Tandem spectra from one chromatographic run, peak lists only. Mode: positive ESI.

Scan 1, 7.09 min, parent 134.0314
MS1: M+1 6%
m/z 88.041=222, 74.027=999, 70.033=290, 64.930=89, 53.953=38, 52.032=38, 49.960=38, 49.060=38, 47.941=38, 47.075=38, 46.030=178, 43.020=664, 42.903=38, 41.981=38

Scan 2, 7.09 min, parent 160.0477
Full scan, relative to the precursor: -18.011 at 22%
m/z 114.041=999, 100.077=452, 87.031=181, 86.008=452, 85.012=181, 82.070=181, 81.063=181, 80.051=181, 74.027=181, 70.996=181, 68.051=271, 58.998=181, 44.981=90, 41.036=90

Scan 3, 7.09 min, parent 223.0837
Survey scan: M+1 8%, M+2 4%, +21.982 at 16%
m/z 134.031=227, 88.024=999, 56.050=42

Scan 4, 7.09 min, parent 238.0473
m/z 184.003=61, 136.077=61, 134.029=310, 132.013=92, 126.057=123, 125.074=92, 120.999=61, 119.086=61, 102.988=123, 88.023=999, 86.993=61, 73.029=92, 59.049=92, 44.044=31

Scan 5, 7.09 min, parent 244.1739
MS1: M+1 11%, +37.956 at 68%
m/z 127.091=105, 126.057=105, 112.055=105, 101.007=105, 100.050=105, 86.098=105, 84.082=999, 81.036=52, 72.080=52, 70.067=550, 68.049=52, 64.045=52, 60.046=263, 57.033=52

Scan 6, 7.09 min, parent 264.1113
m/z 200.132=133, 186.964=133, 160.048=222, 136.043=242, 134.029=515, 132.048=89, 129.068=178, 114.044=89, 97.065=89, 88.024=999, 84.082=89, 70.069=89, 59.061=178, 56.050=89

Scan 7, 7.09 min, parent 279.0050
m/z 201.054=127, 149.028=999, 145.960=24, 121.033=24, 84.083=47, 57.071=145

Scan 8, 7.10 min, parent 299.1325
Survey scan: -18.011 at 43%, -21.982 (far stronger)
m/z 279.105=246, 236.105=329, 201.064=164, 175.908=164, 164.940=164, 149.028=999, 130.056=164, 129.095=82, 121.027=82, 105.856=82, 97.031=82, 95.049=82, 84.047=82, 57.075=82

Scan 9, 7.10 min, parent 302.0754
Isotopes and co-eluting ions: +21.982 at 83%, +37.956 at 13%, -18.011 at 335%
m/z 248.040=61, 206.026=538, 168.072=446, 150.059=297, 144.068=94, 138.058=238, 126.058=999, 109.032=221, 108.046=313, 98.988=56, 98.063=178, 96.050=53, 84.047=378, 81.033=68

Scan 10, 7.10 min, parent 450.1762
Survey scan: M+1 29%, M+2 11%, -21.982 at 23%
m/z 331.107=999, 252.092=168, 244.151=168, 227.124=251, 206.032=251, 177.038=419, 168.074=168, 142.053=251, 136.071=335, 126.057=335, 108.048=251, 98.064=168, 84.046=251, 71.086=84

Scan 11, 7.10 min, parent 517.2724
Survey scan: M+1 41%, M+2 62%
m/z 517.276=674, 450.250=121, 348.084=999, 314.187=914, 217.130=302, 186.083=121, 182.096=121, 177.040=121, 170.064=241, 136.064=437, 129.108=60, 126.054=60, 123.058=60, 97.030=60

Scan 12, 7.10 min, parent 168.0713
m/z 151.073=250, 127.900=250, 124.094=250, 122.078=250, 110.058=250, 109.074=250, 97.078=250, 95.065=999, 84.077=250, 82.054=250, 80.048=250, 79.040=250, 67.054=250, 45.034=500

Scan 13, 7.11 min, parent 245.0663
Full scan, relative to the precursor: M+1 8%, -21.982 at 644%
m/z 184.083=425, 182.024=283, 156.015=425, 142.036=945, 125.000=283, 114.041=283, 112.058=999, 84.082=283, 80.050=283, 70.066=425, 69.047=283, 60.082=283, 56.049=142, 48.988=142

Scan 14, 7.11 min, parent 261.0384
m/z 186.991=999, 142.038=999, 129.105=999, 110.980=999, 99.976=500, 98.976=999, 98.057=500, 95.054=500, 93.992=500, 87.056=999, 84.087=999, 82.068=999, 70.067=999, 45.919=500

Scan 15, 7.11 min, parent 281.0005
m/z 179.950=999, 151.031=999, 150.031=999, 147.959=999, 130.053=999, 104.110=500, 98.982=500, 98.064=500, 97.031=500, 85.028=500, 84.083=500, 75.907=500, 72.917=500, 40.028=500

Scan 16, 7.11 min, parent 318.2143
m/z 273.129=666, 259.138=666, 213.143=666, 168.069=999, 156.085=666, 148.087=999, 130.092=666, 102.059=666, 95.067=333, 94.889=333, 86.095=333, 84.081=999, 60.084=666, 56.047=333

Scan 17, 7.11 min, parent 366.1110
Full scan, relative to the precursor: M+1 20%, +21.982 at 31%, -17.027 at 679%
m/z 291.075=219, 219.056=328, 202.028=219, 174.027=900, 169.019=219, 146.032=219, 134.031=999, 130.052=219, 116.020=219, 88.025=219, 84.044=219, 76.044=437, 74.011=109, 70.068=109

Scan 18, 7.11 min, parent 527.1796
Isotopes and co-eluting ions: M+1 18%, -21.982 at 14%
m/z 527.174=999, 525.539=53, 522.326=40, 467.155=26, 398.088=26, 365.129=40, 347.107=26, 209.106=13, 163.065=40, 152.855=13, 145.059=26, 136.061=13, 112.146=13, 70.068=26

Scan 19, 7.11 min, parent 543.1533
m/z 543.156=684, 527.174=999, 525.066=224, 429.049=892, 428.057=224, 348.068=337, 233.085=112, 218.999=112, 204.056=112, 155.091=112, 137.071=337, 136.066=337, 129.097=112, 97.030=337

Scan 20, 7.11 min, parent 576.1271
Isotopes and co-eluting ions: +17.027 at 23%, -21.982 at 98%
m/z 576.130=999, 478.259=179, 476.104=268, 429.043=179, 348.082=89, 346.047=268, 332.176=358, 332.048=89, 296.783=89, 242.297=89, 137.067=89, 123.950=89, 86.100=89, 70.063=89

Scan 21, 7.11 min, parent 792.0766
m/z 660.301=500, 576.315=500, 576.130=749, 470.250=500, 282.127=749, 281.127=999, 240.167=250, 223.072=250, 174.096=250, 138.122=250, 120.083=749, 113.838=250, 86.094=250, 53.064=250

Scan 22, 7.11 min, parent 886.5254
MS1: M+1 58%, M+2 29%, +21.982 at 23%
m/z 886.517=999, 792.108=97, 791.784=97, 540.274=48, 527.926=48, 527.138=48, 464.974=48, 443.142=48, 410.826=48, 357.149=48, 356.276=48, 261.132=48, 221.069=48, 49.987=48

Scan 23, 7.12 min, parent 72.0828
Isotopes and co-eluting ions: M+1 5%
m/z 60.759=856, 58.124=856, 57.647=856, 57.230=856, 57.063=856, 56.518=856, 56.052=856, 55.460=856, 55.060=999, 54.042=856, 52.995=856, 44.912=856, 43.006=856, 42.040=999

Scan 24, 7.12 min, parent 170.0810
m/z 125.069=22, 124.092=498, 109.079=124, 97.077=122, 96.070=228, 95.065=48, 83.063=295, 81.047=39, 72.082=999, 70.066=95, 68.049=90, 56.049=37, 44.050=76, 42.035=43

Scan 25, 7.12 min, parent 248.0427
m/z 137.069=131, 136.067=164, 124.091=131, 108.049=65, 98.989=98, 97.033=98, 96.073=98, 94.074=65, 85.029=65, 81.047=65, 72.083=999, 70.067=131, 69.035=131, 44.052=65

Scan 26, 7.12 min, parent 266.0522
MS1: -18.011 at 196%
m/z 163.209=286, 150.055=286, 136.064=999, 126.058=573, 123.078=286, 122.073=573, 108.045=286, 100.078=573, 98.067=430, 84.044=286, 72.082=286, 70.067=573, 59.048=143, 55.053=143

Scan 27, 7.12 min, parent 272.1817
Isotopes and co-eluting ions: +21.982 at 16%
m/z 272.184=146, 175.121=290, 151.048=97, 128.075=97, 116.071=195, 115.091=97, 112.089=243, 106.067=97, 98.063=97, 84.084=97, 75.028=146, 72.082=146, 70.067=999, 60.055=97

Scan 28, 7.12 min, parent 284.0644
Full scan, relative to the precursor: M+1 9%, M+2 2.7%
m/z 206.022=211, 168.072=155, 150.062=82, 140.998=118, 138.058=140, 126.057=999, 110.075=103, 109.032=206, 108.045=436, 98.064=195, 96.047=103, 84.047=103, 81.034=114, 80.056=62

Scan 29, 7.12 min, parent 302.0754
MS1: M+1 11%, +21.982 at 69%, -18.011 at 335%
m/z 248.045=50, 206.026=335, 168.070=230, 150.059=211, 141.001=45, 138.058=121, 126.058=999, 109.032=169, 108.045=254, 98.063=156, 96.045=55, 84.046=250, 81.034=86, 80.053=51

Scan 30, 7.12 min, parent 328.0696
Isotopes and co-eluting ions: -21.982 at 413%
m/z 265.033=392, 231.094=392, 219.112=261, 212.137=261, 180.075=261, 168.072=523, 148.026=261, 144.068=261, 138.055=261, 126.057=716, 108.045=261, 98.985=392, 84.047=261, 70.067=999

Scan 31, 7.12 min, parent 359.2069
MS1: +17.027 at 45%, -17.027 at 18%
m/z 342.111=130, 261.142=130, 244.173=999, 244.000=130, 209.124=130, 177.034=130, 168.076=130, 147.116=130, 136.061=130, 130.089=130, 129.106=130, 84.081=324, 74.902=65, 70.067=351

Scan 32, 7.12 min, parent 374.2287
m/z 374.230=999, 287.142=324, 272.145=324, 172.119=324, 136.069=216, 133.068=216, 127.088=216, 123.063=216, 115.086=216, 98.065=216, 88.086=216, 75.057=216, 70.069=624, 46.068=216

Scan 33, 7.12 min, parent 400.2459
m/z 400.247=999, 383.228=177, 341.197=177, 271.010=177, 255.151=236, 254.167=295, 251.100=236, 237.140=177, 156.081=295, 136.069=177, 112.086=177, 101.072=118, 98.036=118, 70.064=118

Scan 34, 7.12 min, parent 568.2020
m/z 568.196=999, 550.142=501, 475.114=550, 421.098=953, 346.052=103, 318.073=96, 306.084=213, 288.069=96, 271.035=96, 243.052=282, 235.031=96, 231.051=517, 211.080=143, 177.038=845

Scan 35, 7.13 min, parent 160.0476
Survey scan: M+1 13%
m/z 114.042=999, 100.084=200, 86.008=463, 84.085=134, 70.997=200, 70.066=134, 68.050=134, 61.011=134, 58.994=200, 56.058=67, 55.060=67, 54.035=67, 44.967=67, 41.043=67

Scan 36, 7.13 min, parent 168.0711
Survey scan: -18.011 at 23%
m/z 109.064=400, 106.068=400, 105.065=200, 97.085=200, 96.046=200, 95.065=999, 86.010=200, 80.050=200, 78.040=200, 70.030=400, 69.037=200, 57.057=200, 56.049=599, 45.034=599

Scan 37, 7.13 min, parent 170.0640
m/z 124.091=359, 109.079=70, 97.079=54, 96.070=185, 95.063=46, 83.062=223, 81.047=51, 72.083=999, 70.066=93, 68.052=47, 57.059=28, 56.049=45, 44.050=42, 42.034=35

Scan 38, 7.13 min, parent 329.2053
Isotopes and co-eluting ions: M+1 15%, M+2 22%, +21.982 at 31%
m/z 329.210=330, 197.112=217, 175.125=423, 158.097=108, 155.091=108, 127.089=108, 116.076=108, 115.088=108, 112.088=162, 98.986=844, 97.076=108, 80.977=108, 70.067=999, 60.058=162

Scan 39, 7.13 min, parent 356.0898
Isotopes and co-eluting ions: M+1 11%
m/z 293.057=148, 281.057=202, 235.046=131, 227.040=713, 218.017=123, 209.031=135, 199.080=92, 190.019=92, 181.034=652, 173.102=113, 130.052=839, 124.011=521, 84.046=669, 76.042=999

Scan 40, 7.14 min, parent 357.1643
m/z 228.047=326, 227.050=244, 183.093=947, 182.038=244, 181.036=326, 174.100=163, 131.062=163, 130.053=326, 129.070=326, 124.008=326, 85.050=163, 84.048=244, 77.044=163, 76.040=999

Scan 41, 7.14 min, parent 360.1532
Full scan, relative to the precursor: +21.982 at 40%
m/z 343.181=338, 283.108=338, 245.123=338, 235.762=338, 227.038=338, 185.098=508, 181.066=338, 168.065=338, 147.119=338, 116.077=508, 102.055=338, 84.048=338, 70.067=999, 60.057=169

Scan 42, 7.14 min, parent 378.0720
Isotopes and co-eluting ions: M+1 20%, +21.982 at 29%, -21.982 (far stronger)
m/z 296.099=486, 278.089=324, 249.020=999, 221.064=486, 185.094=324, 179.116=486, 177.077=324, 156.083=486, 152.037=324, 145.991=810, 135.087=324, 130.053=324, 112.049=486, 84.047=324

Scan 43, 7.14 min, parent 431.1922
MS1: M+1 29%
m/z 302.158=204, 284.133=509, 277.108=204, 259.104=306, 256.142=204, 255.048=204, 241.100=204, 215.115=204, 194.107=407, 155.084=407, 148.063=204, 127.088=204, 122.075=204, 70.066=999

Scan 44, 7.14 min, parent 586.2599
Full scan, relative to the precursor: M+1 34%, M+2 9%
m/z 472.023=23, 431.259=23, 180.094=999

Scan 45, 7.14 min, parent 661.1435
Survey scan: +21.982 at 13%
m/z 539.116=116, 428.049=174, 415.044=553, 348.074=116, 343.131=289, 247.101=289, 229.101=116, 219.073=116, 180.094=289, 136.064=174, 123.060=999, 97.033=58, 86.099=58, 76.918=58

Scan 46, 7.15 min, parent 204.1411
m/z 138.063=187, 126.055=140, 98.061=234, 97.030=187, 96.048=288, 85.030=140, 84.083=999, 81.038=187, 80.051=140, 70.067=94, 68.051=94, 67.058=94, 60.045=94, 56.056=94

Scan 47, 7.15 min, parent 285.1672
m/z 207.024=400, 180.105=400, 153.118=599, 149.098=400, 147.116=400, 136.089=999, 127.062=799, 126.055=599, 110.073=999, 98.985=400, 84.083=400, 82.040=400, 72.081=400, 70.073=400

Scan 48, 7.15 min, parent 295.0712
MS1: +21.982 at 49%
m/z 259.047=666, 241.041=666, 214.020=999, 174.027=666, 156.018=666, 149.026=666, 146.096=666, 136.089=666, 130.098=666, 128.019=666, 114.000=666, 110.075=666, 55.055=333, 41.040=333

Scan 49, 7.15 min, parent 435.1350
m/z 308.111=420, 284.066=252, 233.067=420, 179.054=999, 168.070=168, 162.029=336, 130.053=168, 113.073=84, 98.985=84, 87.050=84, 84.047=84, 80.987=84, 76.022=252, 70.069=84

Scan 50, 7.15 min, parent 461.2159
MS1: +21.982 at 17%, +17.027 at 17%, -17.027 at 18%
m/z 356.098=500, 342.145=500, 304.177=999, 231.106=500, 185.103=500, 179.052=500, 175.123=500, 172.079=500, 162.029=500, 152.062=500, 129.101=250, 102.055=250, 94.921=250, 85.104=250

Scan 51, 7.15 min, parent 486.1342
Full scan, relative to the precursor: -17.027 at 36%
m/z 461.245=78, 444.166=78, 426.195=78, 387.957=78, 355.382=78, 316.675=67, 315.921=67, 264.050=999, 248.093=78, 221.806=78, 189.090=155, 184.081=311, 110.078=78, 86.099=78

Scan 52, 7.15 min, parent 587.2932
m/z 587.295=505, 458.081=157, 445.224=157, 316.168=999, 235.086=79, 227.109=79, 219.101=157, 184.070=79, 181.092=314, 180.097=425, 169.105=314, 133.944=79, 110.855=79, 70.066=157

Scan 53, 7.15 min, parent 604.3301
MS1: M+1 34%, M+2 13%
m/z 604.326=999, 587.305=39, 587.148=39, 560.315=39, 401.220=78, 296.069=19, 291.994=19, 265.878=19, 212.122=19, 185.095=19, 180.091=19, 70.066=39, 68.054=19, 42.964=19

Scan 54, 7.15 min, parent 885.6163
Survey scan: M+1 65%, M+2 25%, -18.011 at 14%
m/z 885.609=999, 604.344=418, 519.701=84, 461.486=168, 316.060=84, 306.849=168, 298.116=84, 272.170=84, 225.007=84, 223.090=84, 201.166=84, 189.130=168, 98.049=84, 82.958=84

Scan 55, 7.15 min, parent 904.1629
m/z 904.153=749, 885.605=999, 885.479=500, 400.061=250, 378.062=250, 343.201=250, 314.219=250, 311.140=250, 255.980=250, 245.063=500, 223.078=250, 220.078=250, 155.834=250, 43.976=250

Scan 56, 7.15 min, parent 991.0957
m/z 991.092=666, 904.487=999, 904.170=999, 346.978=333, 344.173=333, 343.206=999, 340.203=333, 325.200=333, 314.857=333, 313.159=333, 298.148=333, 297.200=333, 293.955=333, 286.200=333

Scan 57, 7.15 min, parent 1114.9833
m/z 1012.143=666, 932.503=666, 852.418=666, 624.278=333, 580.286=333, 540.545=333, 464.677=333, 366.188=333, 348.071=333, 344.246=333, 343.209=999, 286.185=333, 243.004=333, 226.927=333

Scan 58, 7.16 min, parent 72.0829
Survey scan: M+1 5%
m/z 72.080=999, 67.043=333, 58.064=333, 57.058=666, 56.547=285, 56.205=285, 56.057=333, 55.687=285, 53.991=285, 51.958=285, 47.905=333, 45.027=285, 42.038=666, 41.040=285

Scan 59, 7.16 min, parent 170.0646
m/z 124.091=226, 109.079=35, 97.078=24, 96.070=112, 83.062=111, 72.082=999, 70.067=114, 56.050=40, 44.051=51, 42.035=36

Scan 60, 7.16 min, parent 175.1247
m/z 130.101=50, 124.092=24, 116.074=24, 101.020=90, 96.072=24, 84.084=24, 83.062=32, 72.083=117, 71.052=41, 70.067=999, 60.057=174

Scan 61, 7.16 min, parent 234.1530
m/z 173.090=125, 155.075=100, 123.058=999, 111.050=283, 106.033=50, 101.065=50, 84.082=535, 83.050=100, 80.053=75, 70.066=125, 59.051=50, 56.052=100, 55.057=50, 45.039=50

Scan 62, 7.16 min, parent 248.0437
m/z 137.067=66, 136.070=53, 98.985=53, 97.031=53, 96.044=26, 85.086=26, 84.082=53, 73.030=26, 72.082=999, 70.067=40, 56.050=26, 44.051=26, 42.033=26, 41.039=40

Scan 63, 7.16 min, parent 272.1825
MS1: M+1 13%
m/z 213.127=94, 175.125=308, 158.102=94, 140.085=47, 116.073=270, 115.088=47, 112.092=277, 98.063=47, 75.029=118, 72.087=47, 71.050=47, 70.067=999, 69.072=47, 60.056=171

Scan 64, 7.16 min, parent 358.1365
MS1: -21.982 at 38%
m/z 341.108=284, 313.112=379, 244.171=189, 243.107=999, 229.045=189, 147.121=189, 143.033=474, 123.056=792, 110.030=189, 101.111=189, 84.084=189, 71.024=95, 70.067=189, 57.071=95

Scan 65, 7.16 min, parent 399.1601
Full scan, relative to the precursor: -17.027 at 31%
m/z 298.107=76, 250.101=999, 136.064=519, 123.061=50, 110.073=50, 102.058=280, 100.078=76, 97.031=282, 85.103=50, 84.044=50, 72.082=76, 71.086=50, 70.062=50, 61.010=50

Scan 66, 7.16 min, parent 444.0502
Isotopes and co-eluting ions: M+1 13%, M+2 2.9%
m/z 152.062=999, 97.033=40

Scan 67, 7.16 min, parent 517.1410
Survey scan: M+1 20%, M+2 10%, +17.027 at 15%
m/z 348.087=999, 314.177=45, 182.096=45, 170.060=282, 152.062=286, 140.137=23, 136.066=860, 135.033=23, 126.856=23, 110.039=45, 102.056=23, 97.030=68, 72.080=68, 69.038=45

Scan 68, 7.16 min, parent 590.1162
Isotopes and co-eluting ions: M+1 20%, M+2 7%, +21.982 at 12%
m/z 572.119=73, 461.103=44, 444.050=680, 443.091=21, 348.089=28, 317.161=21, 248.089=21, 170.068=21, 152.062=999, 97.031=21

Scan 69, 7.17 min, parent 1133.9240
m/z 1131.483=331, 1131.360=265, 590.142=368, 568.337=603, 497.304=330, 488.250=473, 470.244=440, 444.053=199, 389.174=199, 371.175=199, 273.173=199, 272.166=999, 226.123=199, 152.062=584

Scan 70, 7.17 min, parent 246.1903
m/z 246.189=411, 211.149=132, 189.173=132, 141.110=132, 130.092=682, 114.095=132, 86.100=198, 85.067=132, 84.083=999, 72.911=66, 70.074=66, 69.073=66, 60.085=132, 55.058=132

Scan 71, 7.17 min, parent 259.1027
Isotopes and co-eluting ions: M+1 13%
m/z 178.094=332, 167.072=221, 166.072=221, 130.093=221, 126.008=332, 125.005=554, 105.113=999, 104.108=991, 98.978=221, 87.106=221, 86.100=221, 84.046=332, 70.070=221, 60.082=221

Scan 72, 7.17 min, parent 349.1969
m/z 349.194=104, 262.162=162, 244.156=27, 227.126=46, 171.077=46, 147.083=46, 142.036=36, 137.069=896, 136.064=999, 130.052=46, 98.036=72, 97.030=105, 84.046=49, 70.066=46

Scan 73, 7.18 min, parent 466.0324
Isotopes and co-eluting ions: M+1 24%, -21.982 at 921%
m/z 314.975=271, 296.958=271, 244.103=271, 200.940=541, 174.044=541, 147.076=135, 137.067=774, 136.069=999, 130.053=135, 126.055=271, 119.038=135, 100.011=135, 98.067=135, 86.096=135

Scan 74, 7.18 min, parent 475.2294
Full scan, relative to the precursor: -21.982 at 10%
m/z 374.175=500, 328.167=500, 304.177=999, 287.147=500, 259.099=500, 175.126=500, 171.125=500, 158.098=500, 142.952=500, 108.071=250, 102.056=250, 72.973=250, 70.067=500, 46.058=250

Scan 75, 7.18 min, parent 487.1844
m/z 470.244=666, 416.242=999, 374.175=666, 372.250=666, 363.195=666, 358.130=666, 243.105=999, 155.052=333, 129.113=333, 123.055=333, 112.055=333, 90.938=333, 84.043=333, 70.067=333

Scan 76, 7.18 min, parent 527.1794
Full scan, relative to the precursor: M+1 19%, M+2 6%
m/z 527.174=999, 525.565=24, 365.126=24, 347.104=47, 305.013=35, 230.127=35, 213.098=24, 163.070=35, 145.054=47, 110.076=12, 85.030=35, 84.041=12, 73.028=12, 70.068=12

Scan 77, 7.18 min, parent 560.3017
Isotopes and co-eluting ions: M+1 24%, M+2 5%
m/z 560.298=999, 543.271=24, 542.279=13, 527.184=26, 399.207=9, 319.189=6, 305.023=6, 284.166=6, 266.327=6, 245.130=6, 184.072=6, 175.128=16, 136.069=6, 70.067=6

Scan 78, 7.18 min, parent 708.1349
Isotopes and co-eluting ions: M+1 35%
m/z 586.070=65, 560.302=999, 558.563=65, 542.092=190, 528.000=65, 524.078=176, 473.275=65, 438.171=65, 428.057=233, 413.174=98, 399.213=65, 232.086=98, 136.066=98, 131.160=33

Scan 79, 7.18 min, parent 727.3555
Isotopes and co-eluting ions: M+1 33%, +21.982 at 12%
m/z 727.363=999, 542.102=55, 426.216=137, 223.082=82, 194.046=27, 159.111=27, 144.810=27, 136.064=55, 134.029=27, 127.986=27, 118.008=27, 72.880=27, 70.062=27, 61.086=27

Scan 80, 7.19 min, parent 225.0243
m/z 208.191=142, 139.135=95, 136.028=296, 98.989=142, 96.084=878, 90.022=999, 88.027=262, 81.073=95, 70.069=142, 69.006=47, 58.066=47, 56.050=47, 53.006=47, 41.040=95

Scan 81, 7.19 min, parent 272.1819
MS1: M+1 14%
m/z 255.154=62, 197.067=62, 175.123=112, 153.071=83, 151.059=62, 130.106=41, 116.074=103, 115.089=62, 112.088=144, 90.020=41, 75.027=62, 72.085=62, 70.066=999, 60.058=62

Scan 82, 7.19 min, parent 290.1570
m/z 215.051=117, 187.055=117, 175.127=194, 170.060=281, 116.076=78, 113.078=78, 112.092=155, 100.972=78, 96.045=78, 88.044=78, 72.081=999, 70.068=638, 68.050=78, 60.059=117

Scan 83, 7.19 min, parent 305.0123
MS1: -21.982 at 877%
m/z 287.002=165, 270.102=165, 244.125=165, 226.111=165, 175.125=165, 170.066=165, 150.067=165, 142.954=999, 130.047=165, 124.939=247, 110.081=165, 72.081=411, 70.070=165, 46.064=82

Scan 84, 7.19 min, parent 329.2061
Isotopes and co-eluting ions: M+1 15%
m/z 215.115=286, 175.123=648, 155.088=214, 140.092=143, 130.105=214, 127.093=577, 116.079=143, 115.086=143, 114.107=214, 112.092=143, 98.986=999, 72.086=143, 70.066=616, 60.055=143

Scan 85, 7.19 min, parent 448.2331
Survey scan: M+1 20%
m/z 448.230=999, 404.205=180, 391.212=120, 347.186=239, 330.159=120, 276.171=120, 258.164=120, 241.139=180, 129.102=120, 127.089=60, 124.942=60, 113.052=120, 98.989=120, 70.067=120

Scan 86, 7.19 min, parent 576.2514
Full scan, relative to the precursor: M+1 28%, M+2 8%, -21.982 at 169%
m/z 576.259=999, 558.102=79, 448.221=79, 447.192=79, 332.171=487, 245.068=39, 235.285=39, 235.110=39, 228.272=39, 182.098=39, 138.066=39, 132.063=39, 113.044=39, 73.989=39

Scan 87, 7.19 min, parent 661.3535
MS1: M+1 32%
m/z 661.349=999, 576.242=62, 428.051=47, 415.038=47, 348.082=47, 343.128=31, 332.161=31, 274.152=31, 247.103=47, 229.094=31, 219.085=31, 136.066=31, 123.057=109, 97.027=31

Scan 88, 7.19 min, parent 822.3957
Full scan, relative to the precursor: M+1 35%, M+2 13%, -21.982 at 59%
m/z 822.398=999, 661.353=332, 539.103=92, 302.085=46, 295.195=46, 295.050=46, 284.052=46, 283.806=46, 234.228=46, 220.132=46, 218.869=46, 172.141=46, 136.064=46, 123.053=46

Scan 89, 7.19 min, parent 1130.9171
m/z 822.390=151, 699.404=121, 569.323=195, 568.331=946, 498.307=151, 497.288=683, 489.260=151, 488.257=597, 471.241=121, 470.244=571, 389.180=194, 371.178=151, 273.173=151, 272.168=999

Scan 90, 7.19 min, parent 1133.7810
m/z 1131.759=108, 1131.636=232, 1131.494=582, 1131.352=999, 1131.201=488, 699.381=134, 569.330=260, 568.348=610, 498.289=141, 497.295=485, 489.254=108, 488.257=317, 470.250=434, 272.173=636

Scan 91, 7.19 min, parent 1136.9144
m/z 1136.913=999, 1134.791=132, 1134.635=132, 1134.356=164, 1134.209=164, 1134.057=132, 1131.503=132, 1131.347=132, 568.338=403, 498.289=99, 497.295=132, 488.260=132, 470.244=164, 272.171=328

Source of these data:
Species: Homo sapiens
MS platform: ABI Sciex 6600 TripleTOF
Preparation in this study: Cells extracted with acetonitrile:methanol:water 2:2:1 with labeled internal standards, homogenized, sonicated, dried, reconstituted in 50% acetonitrile; HILIC (BEH Amide) UPLC with TripleTOF 6600 IDA, positive mode.
Strain: MCF-7
Genotype: YEATS7 knockdown
Material: breast cancer cells
This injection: chromatography: Reversed phase; ACQUITY UPLC BEH Amide (100 x 2.1mm,1.7um)
Dataset: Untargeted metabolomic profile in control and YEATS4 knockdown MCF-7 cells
